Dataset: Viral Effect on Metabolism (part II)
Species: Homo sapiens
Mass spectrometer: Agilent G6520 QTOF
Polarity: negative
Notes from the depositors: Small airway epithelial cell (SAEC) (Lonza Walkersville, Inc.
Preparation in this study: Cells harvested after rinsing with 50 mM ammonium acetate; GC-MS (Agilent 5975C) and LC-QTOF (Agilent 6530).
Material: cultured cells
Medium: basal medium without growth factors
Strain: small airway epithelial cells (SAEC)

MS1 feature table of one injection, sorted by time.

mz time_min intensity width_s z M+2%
495.274 11.47 1.2e3 42 - -
319.089 11.47 1.1e3 21 - -
243.076 11.49 1.6e3 45 - -
517.280 11.49 1.3e3 42 - -
517.288 11.51 1.7e3 22 - -
307.028 11.51 1.6e3 35 - -
248.051 11.51 1.4e3 63 - -
373.000 11.52 1.6e3 54 - -
368.916 11.52 1.3e3 32 - -
388.134 11.52 1.2e3 20 - -
61.989 11.54 2.4e3 20 - -
499.279 11.54 1.2e3 18 - -
444.242 11.56 1.2e3 12 - -
513.291 11.57 1.4e3 25 - -
98.952 11.59 2.2e3 143 - -
418.255 11.59 1.2e3 8 - -
286.914 11.61 1.9e3 42 - -
269.042 11.61 1.6e3 40 - -
475.298 11.61 1.4e3 27 - -
358.168 11.61 1.3e3 21 - -
275.055 11.61 1.1e3 18 - -
449.167 11.62 1.6e3 10 - -
232.924 11.64 1.3e3 35 - -
489.288 11.66 2.2e3 48 - -
165.018 11.67 1.5e3 11 - -
495.282 11.67 1.4e3 34 - -
502.254 11.67 1.3e3 19 - -
444.248 11.67 1.1e3 40 - -
180.953 11.69 2.0e3 102 - -
195.048 11.69 1.6e3 29 - -
145.208 11.69 1.3e3 18 - -
239.090 11.69 1.3e3 12 - -
259.068 11.71 1.5e3 17 - -
474.261 11.71 1.3e3 32 - -
388.138 11.71 1.1e3 6 - -
238.906 11.71 1.1e3 10 - -
254.959 11.72 2.7e3 52 - -
357.216 11.72 1.8e3 12 - -
235.181 11.72 1.7e3 183 - -
286.102 11.74 1.7e3 28 - -
262.954 11.76 3.1e3 61 - -
203.054 11.76 1.6e3 5 - -
351.094 11.76 1.4e3 24 - -
302.947 11.77 1.7e3 110 - -
476.315 11.77 1.4e3 9 - -
365.107 11.77 1.2e3 11 - -
416.844 11.79 1.7e3 39 - -
475.295 11.79 1.6e3 18 - -
258.988 11.79 1.4e3 9 - -
276.050 11.79 1.3e3 26 - -
238.902 11.79 1.2e3 35 - -
540.309 11.81 1.1e3 15 - -
261.125 11.82 1.4e3 13 - -
323.202 11.82 1.1e3 20 - -
325.018 11.84 2.1e3 19 - -
258.985 11.84 1.7e3 20 - -
165.022 11.84 1.6e3 11 - -
275.051 11.86 1.3e3 9 - -
271.024 11.86 1.2e3 14 - -
337.228 11.87 1.3e3 4 - -
360.988 11.87 1.2e3 28 - -
215.035 11.87 1.1e3 62 - -
201.024 11.89 1.5e3 51 - -
196.990 11.89 1.3e3 20 - -
326.907 11.89 1.2e3 103 - -
517.280 11.91 1.9e3 12 - -
609.354 11.91 1.6e3 90 - -
444.972 11.91 1.1e3 27 - -
209.069 11.92 2.8e3 196 - -
501.267 11.92 1.5e3 25 - -
351.092 11.92 1.4e3 19 - -
345.088 11.94 2.5e3 75 - -
447.267 11.94 2.3e3 4 - -
291.097 11.94 2.2e3 7 - -
143.021 11.94 1.1e3 26 - -
446.258 11.94 1.1e3 8 - -
194.940 11.96 2.9e3 127 - -
591.334 11.96 1.6e3 59 - -
530.296 11.96 1.2e3 23 - -
192.070 11.97 2.0e3 81 - -
583.349 11.97 1.3e3 49 - -
275.057 11.97 1.1e3 5 - -
545.289 11.97 1.1e3 38 - -
565.322 11.97 1.1e3 11 - -
238.904 11.97 1.1e3 5 - -
270.937 11.99 2.0e3 25 - -
448.266 11.99 1.6e3 43 - -
391.245 11.99 1.5e3 64 - -
261.127 11.99 1.5e3 66 - -
176.929 11.99 1.4e3 36 - -
352.864 11.99 1.2e3 16 - -
394.979 11.99 1.2e3 10 - -
194.982 11.99 1.2e3 16 - -
307.028 11.99 1.1e3 7 - -
468.272 12.01 1.4e3 26 - -
621.350 12.01 1.2e3 38 - -
317.095 12.01 1.2e3 14 - -
271.083 12.02 2.5e3 120 - -
152.940 12.02 1.2e3 42 - -
235.110 12.02 1.1e3 26 - -
663.357 12.04 2.2e3 106 - -
275.103 12.06 1.5e3 17 - -
365.238 12.06 1.4e3 16 - -
543.298 12.06 1.3e3 54 - -
276.940 12.06 1.2e3 25 - -
243.079 12.06 1.1e3 27 - -
207.200 12.06 1.1e3 170 - -
181.004 12.07 3.3e3 23 - -
273.022 12.07 1.2e3 22 - -
127.002 12.07 1.1e3 25 - -
94.981 12.09 2.5e3 136 - -
444.245 12.09 1.6e3 24 - -
476.321 12.09 1.5e3 4 - -
474.263 12.09 1.2e3 16 - -
220.943 12.11 2.0e3 61 - -
276.048 12.11 1.4e3 14 - -
254.956 12.12 2.8e3 24 - -
165.035 12.12 2.2e3 12 - -
472.254 12.12 1.9e3 111 - -
238.901 12.12 1.3e3 33 - -
263.062 12.14 1.4e3 10 - -
358.159 12.14 1.2e3 41 - -
470.254 12.16 2.6e3 113 - -
173.958 12.16 1.9e3 85 - -
505.272 12.16 1.4e3 9 - -
308.099 12.17 1.4e3 11 - -
196.990 12.17 1.3e3 24 - -
538.326 12.17 1.1e3 25 - -
344.967 12.19 1.9e3 8 - -
330.981 12.19 1.7e3 25 - -
261.058 12.19 1.6e3 86 - -
388.133 12.19 1.6e3 76 - -
232.919 12.19 1.2e3 21 - -
365.223 12.21 1.8e3 17 - -
531.288 12.21 1.7e3 62 1 -
115.076 12.21 1.2e3 79 - -
230.988 12.22 2.3e3 85 - -
214.939 12.22 2.2e3 55 - -
471.262 12.22 1.6e3 56 - -
462.271 12.22 1.2e3 7 - -
225.078 12.24 1.9e3 33 - -
211.066 12.24 1.5e3 33 - -
537.339 12.24 1.3e3 13 - -
511.321 12.26 3.3e3 51 - -
515.293 12.26 3.1e3 107 - -
192.957 12.26 1.9e3 37 - -
448.263 12.26 1.7e3 25 - -
490.284 12.26 1.5e3 26 - -
662.371 12.26 1.2e3 76 - -
664.357 12.26 1.2e3 31 - -
281.248 12.26 1.2e3 34 - -
450.302 12.26 1.1e3 15 - -
173.103 12.26 1.1e3 37 - -
174.956 12.27 1.6e3 9 - -
516.290 12.27 1.6e3 66 - -
543.296 12.27 1.2e3 47 - -
258.983 12.27 1.2e3 15 - -
254.959 12.29 3.2e3 10 - -
217.004 12.29 2.4e3 34 - -
210.914 12.29 1.4e3 48 - -
194.983 12.29 1.2e3 10 - -
274.054 12.31 2.9e3 107 - -
494.297 12.31 2.1e3 76 - -
130.993 12.31 2.0e3 161 - -
201.026 12.31 1.8e3 28 - -
275.056 12.31 1.1e3 12 - -
305.032 12.32 1.7e3 8 - -
1062.019 12.32 1.1e3 236 - -
277.048 12.32 1.1e3 16 - -
491.277 12.32 1.1e3 38 - -
136.937 12.34 2.7e3 91 - -
380.974 12.34 1.1e3 25 - -
325.021 12.36 2.1e3 66 - -
502.252 12.36 1.8e3 57 - -
248.046 12.36 1.7e3 20 - -
225.081 12.36 1.5e3 8 - -
513.293 12.37 2.2e3 87 - -
530.301 12.37 1.4e3 17 - -
416.841 12.37 1.4e3 28 - -
444.246 12.37 1.3e3 12 - -
665.337 12.37 1.3e3 69 - -
460.308 12.37 1.3e3 6 - -
273.035 12.39 2.1e3 6 - -
276.051 12.39 1.1e3 25 - -
474.272 12.41 1.6e3 13 - -
661.367 12.41 1.4e3 112 - -
462.270 12.41 1.1e3 11 - -
132.936 12.42 2.4e3 53 - -
511.314 12.42 2.1e3 7 - -
280.984 12.42 1.8e3 78 - -
471.266 12.42 1.7e3 12 - -
418.256 12.42 1.5e3 13 - -
206.914 12.42 1.2e3 42 - -
450.309 12.42 1.2e3 18 - -
262.875 12.42 1.1e3 21 - -
565.314 12.44 1.1e3 20 - -
326.851 12.46 2.8e3 35 - -
260.881 12.46 2.1e3 38 - -
366.843 12.46 1.3e3 33 - -
114.926 12.46 1.2e3 70 - -
